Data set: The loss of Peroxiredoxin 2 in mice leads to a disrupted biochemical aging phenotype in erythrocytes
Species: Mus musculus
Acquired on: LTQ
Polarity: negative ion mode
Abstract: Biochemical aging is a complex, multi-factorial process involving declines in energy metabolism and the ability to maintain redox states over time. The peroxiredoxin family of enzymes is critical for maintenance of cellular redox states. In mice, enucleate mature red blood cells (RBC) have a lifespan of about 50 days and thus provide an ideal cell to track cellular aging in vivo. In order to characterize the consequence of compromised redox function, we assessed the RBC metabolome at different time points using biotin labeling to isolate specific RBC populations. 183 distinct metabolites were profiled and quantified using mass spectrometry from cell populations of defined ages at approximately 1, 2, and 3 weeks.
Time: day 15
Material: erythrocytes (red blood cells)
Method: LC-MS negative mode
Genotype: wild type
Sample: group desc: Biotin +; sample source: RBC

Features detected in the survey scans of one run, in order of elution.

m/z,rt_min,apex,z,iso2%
655.6,5.93,7.2e3,-,-
805.4,5.93,6.7e3,-,-
374.9,5.93,6.0e3,-,-
480.7,5.93,5.8e3,-,-
392.7,5.93,5.7e3,-,-
648.0,5.93,5.5e3,-,-
736.3,5.93,4.8e3,-,-
679.8,5.93,3.8e3,-,-
474.9,5.94,9.7e3,-,-
716.8,5.94,7.3e3,-,-
666.0,5.94,7.0e3,1,-
582.2,5.94,6.9e3,1,-
370.7,5.94,6.5e3,-,-
611.4,5.94,4.0e3,-,-
484.2,5.94,3.9e3,-,-
919.9,5.94,3.3e3,-,-
280.4,5.95,1.4e4,-,-
397.5,5.95,1.3e4,-,-
407.6,5.95,9.0e3,1,-
160.3,5.95,7.4e3,-,-
142.5,5.95,7.2e3,-,-
385.1,5.95,6.9e3,-,-
829.8,5.95,6.2e3,-,-
411.5,5.95,5.6e3,-,-
820.8,5.95,5.0e3,-,-
344.1,5.95,4.9e3,-,-
598.1,5.95,3.8e3,-,-
607.9,5.95,3.5e3,-,-
476.5,5.96,6.4e3,-,-
413.5,5.96,6.3e3,-,-
724.4,5.96,5.3e3,-,-
819.3,5.96,5.0e3,-,-
324.5,5.96,4.4e3,-,-
735.2,5.96,3.4e3,-,-
563.6,5.96,2.4e3,-,-
395.5,5.96,8.9e3,-,-
354.6,5.96,8.7e3,-,-
275.1,5.96,6.7e3,-,-
247.2,5.96,5.2e3,-,-
140.3,5.96,4.5e3,-,-
913.6,5.96,4.5e3,-,-
238.3,5.96,4.4e3,-,-
425.8,5.96,3.5e3,-,-
878.5,5.96,3.4e3,-,-
432.3,5.96,3.4e3,-,-
839.6,5.96,3.2e3,-,-
670.2,5.96,2.2e3,-,-
637.7,5.97,1.1e4,-,-
750.6,5.97,1.0e4,-,-
690.5,5.97,5.4e3,-,-
675.8,5.97,4.1e3,-,-
495.5,5.97,4.1e3,-,-
323.3,5.97,3.9e3,-,-
418.4,5.98,9.2e3,-,-
393.0,5.98,8.8e3,-,-
596.4,5.98,7.5e3,-,-
439.4,5.98,7.5e3,-,-
610.3,5.98,7.3e3,-,-
262.3,5.98,7.0e3,-,-
578.7,5.98,6.1e3,-,-
275.4,5.98,3.8e3,-,-
890.9,5.98,3.1e3,-,-
136.2,5.98,1.1e4,-,-
638.8,5.98,9.8e3,-,-
421.4,5.98,7.4e3,-,-
216.7,5.98,7.1e3,-,-
668.5,5.98,5.3e3,-,-
376.5,5.98,5.2e3,-,-
261.0,5.98,4.8e3,-,-
674.5,5.98,4.3e3,-,-
416.5,5.98,4.0e3,-,-
824.4,5.98,3.6e3,-,-
715.6,5.98,3.5e3,-,-
701.7,5.98,3.5e3,-,-
902.2,5.98,3.4e3,-,-
830.9,5.99,1.2e4,-,-
506.5,5.99,1.1e4,-,-
709.5,5.99,8.1e3,-,-
804.5,5.99,8.1e3,-,-
850.2,5.99,6.8e3,-,-
721.9,5.99,6.7e3,-,-
268.4,5.99,6.3e3,-,-
154.2,5.99,6.0e3,-,-
595.7,5.99,5.9e3,-,-
414.3,5.99,5.5e3,-,-
854.7,5.99,5.1e3,-,-
787.8,5.99,4.9e3,-,-
624.7,5.99,4.3e3,-,-
676.5,5.99,2.5e3,-,-
654.6,5.99,1.2e4,-,-
780.5,5.99,8.6e3,1,-
287.3,5.99,8.0e3,-,-
644.6,5.99,5.4e3,-,-
289.3,5.99,5.3e3,-,-
499.4,5.99,4.2e3,-,-
382.4,5.99,4.1e3,-,-
705.6,5.99,4.1e3,-,-
533.2,5.99,3.4e3,-,-
500.0,6.00,1.4e4,1,-
796.1,6.00,9.6e3,-,-
359.1,6.00,9.6e3,-,-
419.5,6.00,9.1e3,-,-
208.1,6.00,7.6e3,-,-
379.3,6.00,6.9e3,-,-
440.7,6.00,6.0e3,-,-
507.5,6.00,5.8e3,-,-
700.6,6.00,5.5e3,-,-
749.4,6.00,4.5e3,-,-
263.2,6.00,4.4e3,-,-
391.0,6.00,3.8e3,-,-
509.6,6.00,3.8e3,-,-
905.5,6.00,3.5e3,-,-
623.8,6.00,3.4e3,-,-
907.8,6.00,3.1e3,-,-
399.4,6.01,1.2e4,-,-
505.8,6.01,9.0e3,-,-
251.3,6.01,8.8e3,-,-
708.7,6.01,7.6e3,-,-
720.6,6.01,7.6e3,-,-
639.9,6.01,6.8e3,-,-
226.1,6.01,6.6e3,-,-
691.7,6.01,6.5e3,-,-
349.4,6.01,5.5e3,-,-
196.2,6.01,5.4e3,-,-
394.7,6.01,5.1e3,-,-
429.6,6.01,5.0e3,-,-
451.5,6.01,5.0e3,-,-
706.8,6.01,4.2e3,-,-
516.0,6.01,4.0e3,-,-
308.3,6.01,3.5e3,-,-
802.7,6.01,3.4e3,-,-
266.4,6.01,3.1e3,-,-
522.6,6.01,2.8e3,-,-
652.9,6.02,9.5e3,-,-
779.7,6.02,9.1e3,-,-
448.5,6.02,8.5e3,-,-
177.2,6.02,8.4e3,-,-
486.1,6.02,8.0e3,-,-
477.3,6.02,7.1e3,-,-
731.4,6.02,6.7e3,-,-
429.1,6.02,6.2e3,-,-
840.3,6.02,6.0e3,-,-
881.8,6.02,5.3e3,-,-
882.6,6.02,5.2e3,-,-
722.5,6.02,4.9e3,-,-
539.8,6.02,4.1e3,-,-
895.6,6.02,3.7e3,-,-
260.1,6.02,3.6e3,-,-
511.4,6.02,2.8e3,-,-
645.7,6.02,9.6e3,-,-
314.3,6.02,9.2e3,-,-
111.2,6.02,8.5e3,-,-
655.4,6.02,8.2e3,-,-
664.8,6.02,5.5e3,-,-
246.2,6.02,4.6e3,-,-
888.1,6.03,1.0e4,-,-
355.3,6.03,7.6e3,-,-
160.2,6.03,6.6e3,-,-
422.4,6.03,6.0e3,-,-
839.3,6.03,4.8e3,-,-
513.4,6.03,4.0e3,-,-
610.9,6.03,3.8e3,-,-
306.4,6.03,2.8e3,-,-
120.2,6.04,1.3e4,-,-
883.2,6.04,1.1e4,-,-
371.3,6.04,1.0e4,-,-
399.9,6.04,8.1e3,-,-
342.9,6.04,8.0e3,-,-
363.4,6.04,7.9e3,-,-
265.3,6.04,6.4e3,-,-
595.5,6.04,6.3e3,-,-
669.0,6.04,5.5e3,-,-
457.1,6.04,4.6e3,-,-
395.4,6.04,4.2e3,-,-
493.3,6.04,4.0e3,-,-
505.0,6.04,3.5e3,-,-
105.4,6.04,1.5e4,-,-
880.0,6.04,1.5e4,1,-
845.4,6.04,1.2e4,-,-
842.1,6.04,5.7e3,-,-
723.7,6.04,5.1e3,-,-
263.2,6.04,4.2e3,-,-
223.2,6.05,6.9e3,-,-
442.3,6.05,6.2e3,-,-
361.4,6.05,4.8e3,-,-
864.0,6.05,3.5e3,-,-
902.9,6.05,2.7e3,-,-
329.7,6.06,1.0e4,-,-
865.7,6.06,9.8e3,-,-
326.6,6.06,9.5e3,-,-
378.3,6.06,5.9e3,-,-
202.2,6.06,5.9e3,-,-
850.5,6.06,5.8e3,-,-
780.1,6.06,5.6e3,-,-
426.4,6.06,4.1e3,-,-
402.0,6.06,4.0e3,-,-
616.7,6.06,3.9e3,-,-
771.8,6.06,3.7e3,-,-
238.2,6.06,3.6e3,-,-
466.0,6.06,3.2e3,-,-
901.9,6.06,2.6e3,-,-
776.6,6.06,1.3e4,-,-
791.8,6.06,1.1e4,-,-
648.0,6.06,1.0e4,-,-
231.1,6.06,1.0e4,-,-
506.1,6.06,8.8e3,-,-
392.5,6.06,8.3e3,-,-
412.4,6.06,5.8e3,-,-
690.2,6.06,5.7e3,-,-
324.4,6.06,5.0e3,-,-
450.5,6.06,4.2e3,-,-
377.3,6.06,3.8e3,-,-
891.3,6.06,3.2e3,-,-
257.3,6.07,1.3e4,-,-
848.2,6.07,1.1e4,-,-
261.3,6.07,1.1e4,-,-
857.0,6.07,1.0e4,-,-
310.5,6.07,7.4e3,-,-
368.6,6.07,6.2e3,-,-
750.1,6.07,6.0e3,-,-
291.2,6.07,5.6e3,-,-
431.5,6.07,5.6e3,-,-
452.5,6.07,5.5e3,-,-
795.5,6.07,5.1e3,-,-
620.7,6.07,4.4e3,-,-
715.4,6.07,2.9e3,-,-
677.4,6.07,2.9e3,-,-
866.3,6.08,1.1e4,-,-
855.7,6.08,9.1e3,-,-
398.1,6.08,6.3e3,-,-
443.3,6.08,6.0e3,-,-
809.4,6.08,5.8e3,-,-
437.5,6.08,4.5e3,-,-
449.4,6.08,3.7e3,-,-
704.1,6.08,2.5e3,-,-
596.0,6.08,1.3e4,-,-
411.4,6.08,8.9e3,-,-
838.2,6.08,6.9e3,-,-
582.8,6.08,6.8e3,-,-
708.4,6.08,5.0e3,-,-
689.7,6.08,4.9e3,-,-
304.4,6.08,4.8e3,-,-
679.6,6.08,4.7e3,-,-
824.2,6.08,3.4e3,-,-
742.5,6.08,3.0e3,-,-
705.4,6.08,2.8e3,-,-
354.9,6.09,1.0e4,-,-
400.2,6.09,9.4e3,-,-
461.5,6.09,7.3e3,-,-
479.5,6.09,6.4e3,-,-
338.5,6.09,6.1e3,-,-
427.6,6.09,5.0e3,-,-
680.8,6.09,4.8e3,-,-
651.9,6.09,4.6e3,-,-
389.2,6.09,4.6e3,-,-
394.3,6.09,4.6e3,-,-
714.6,6.09,4.3e3,-,-
438.7,6.09,3.7e3,-,-
352.8,6.10,1.3e4,-,-
125.2,6.10,1.1e4,-,-
646.7,6.10,1.1e4,-,-
272.4,6.10,9.5e3,-,-
287.2,6.10,7.6e3,-,-
230.2,6.10,7.0e3,-,-
370.5,6.10,6.2e3,-,-
878.7,6.10,5.5e3,-,-
302.5,6.10,5.2e3,-,-
386.6,6.10,4.9e3,-,-
631.2,6.10,3.8e3,-,-
606.4,6.10,3.2e3,-,-
372.2,6.10,1.4e4,-,-
396.6,6.10,1.2e4,-,-
138.2,6.10,9.3e3,-,-
823.4,6.10,8.0e3,-,-
709.4,6.10,7.0e3,-,-
654.0,6.10,6.2e3,-,-
390.4,6.10,4.8e3,-,-
432.3,6.10,4.3e3,-,-
632.7,6.10,2.9e3,-,-
260.2,6.10,2.6e3,-,-
654.5,6.11,8.6e3,-,-
889.0,6.11,7.9e3,-,-
664.8,6.11,7.5e3,-,-
194.2,6.11,5.8e3,-,-
363.6,6.11,5.4e3,-,-
416.3,6.11,4.9e3,-,-
556.6,6.11,3.9e3,-,-
478.0,6.11,3.7e3,-,-
867.3,6.11,3.2e3,-,-
905.8,6.11,2.6e3,-,-
725.4,6.11,2.3e3,-,-
518.5,6.12,1.1e4,-,-
778.4,6.12,9.5e3,-,-
845.3,6.12,8.1e3,-,-
723.0,6.12,7.6e3,-,-
667.0,6.12,6.7e3,-,-
694.6,6.12,5.5e3,-,-
655.8,6.12,5.2e3,-,-
361.3,6.12,4.7e3,-,-
493.0,6.12,4.7e3,-,-
335.4,6.12,3.3e3,-,-
555.3,6.12,3.1e3,-,-
690.9,6.12,7.8e3,-,-
692.2,6.12,7.2e3,-,-
296.4,6.12,7.0e3,-,-
401.5,6.12,6.4e3,-,-
371.1,6.12,5.9e3,-,-
408.4,6.12,4.6e3,-,-
379.4,6.12,4.4e3,-,-
369.3,6.12,4.4e3,-,-
896.5,6.12,3.9e3,-,-
596.6,6.12,3.6e3,-,-
804.7,6.13,1.2e4,-,-
805.5,6.13,1.1e4,1,-
264.3,6.13,8.8e3,-,-
668.8,6.13,5.3e3,1,-
380.5,6.13,4.7e3,-,-
422.5,6.13,4.6e3,-,-
748.3,6.13,4.6e3,-,-
442.1,6.13,3.2e3,-,-
807.6,6.14,1.1e4,-,-
326.7,6.14,9.1e3,-,-
461.3,6.14,7.0e3,-,-
638.7,6.14,5.9e3,-,-
611.2,6.14,5.5e3,-,-
628.8,6.14,4.9e3,-,-
709.9,6.14,4.6e3,-,-
726.6,6.14,4.4e3,-,-
752.5,6.14,3.9e3,-,-
678.9,6.14,3.4e3,-,-
538.8,6.14,3.1e3,-,-
488.8,6.14,2.6e3,-,-
381.5,6.14,1.3e4,-,-
374.1,6.14,9.6e3,-,-
506.0,6.14,8.7e3,-,-
519.5,6.14,8.2e3,-,-
583.6,6.14,6.9e3,-,-
456.5,6.14,5.3e3,-,-
562.6,6.14,5.2e3,-,-
433.4,6.14,4.6e3,-,-
735.8,6.14,4.1e3,-,-
878.4,6.14,3.7e3,-,-
236.2,6.14,3.0e3,-,-
488.4,6.14,2.9e3,-,-
398.8,6.15,1.4e4,-,-
298.4,6.15,1.1e4,-,-
660.7,6.15,1.1e4,1,-
420.5,6.15,1.0e4,-,-
342.4,6.15,7.8e3,-,-
369.1,6.15,7.5e3,-,-
428.8,6.15,6.6e3,-,-
810.2,6.15,6.4e3,-,-
474.5,6.15,5.8e3,-,-
677.6,6.15,4.4e3,-,-
443.7,6.15,4.2e3,-,-
676.0,6.15,3.9e3,-,-
288.2,6.15,3.7e3,-,-
457.4,6.15,3.4e3,-,-
359.4,6.16,1.3e4,-,-
366.5,6.16,7.3e3,-,-
268.7,6.16,5.7e3,-,-
401.9,6.16,5.6e3,-,-
413.8,6.16,3.9e3,-,-
552.6,6.16,3.6e3,-,-
344.2,6.16,3.5e3,-,-
376.2,6.16,3.2e3,-,-
706.6,6.16,2.7e3,-,-
372.3,6.16,1.2e4,-,-
232.2,6.16,8.7e3,-,-
142.3,6.16,8.6e3,-,-
413.1,6.16,6.6e3,-,-
371.4,6.16,6.5e3,-,-
341.4,6.16,6.3e3,-,-
307.2,6.16,5.6e3,-,-
217.2,6.16,5.1e3,-,-
723.3,6.16,3.8e3,-,-
883.4,6.17,1.5e4,-,-
352.6,6.17,9.3e3,-,-
823.3,6.17,8.8e3,-,-
708.9,6.17,8.6e3,-,-
343.4,6.17,8.3e3,-,-
327.5,6.17,8.1e3,-,-
188.2,6.17,7.3e3,-,-
807.2,6.17,6.2e3,-,-
453.5,6.17,6.1e3,-,-
323.3,6.17,5.1e3,-,-
408.9,6.17,4.9e3,-,-
707.8,6.17,4.9e3,-,-
830.2,6.17,4.4e3,-,-
482.4,6.17,4.2e3,-,-
743.8,6.17,2.6e3,-,-
862.5,6.18,1.3e4,-,-
212.2,6.18,1.1e4,-,-
645.6,6.18,9.3e3,-,-
776.7,6.18,8.3e3,-,-
326.4,6.18,6.5e3,-,-
592.5,6.18,5.8e3,-,-
724.6,6.18,5.5e3,-,-
655.2,6.18,4.6e3,-,-
393.4,6.18,4.5e3,-,-
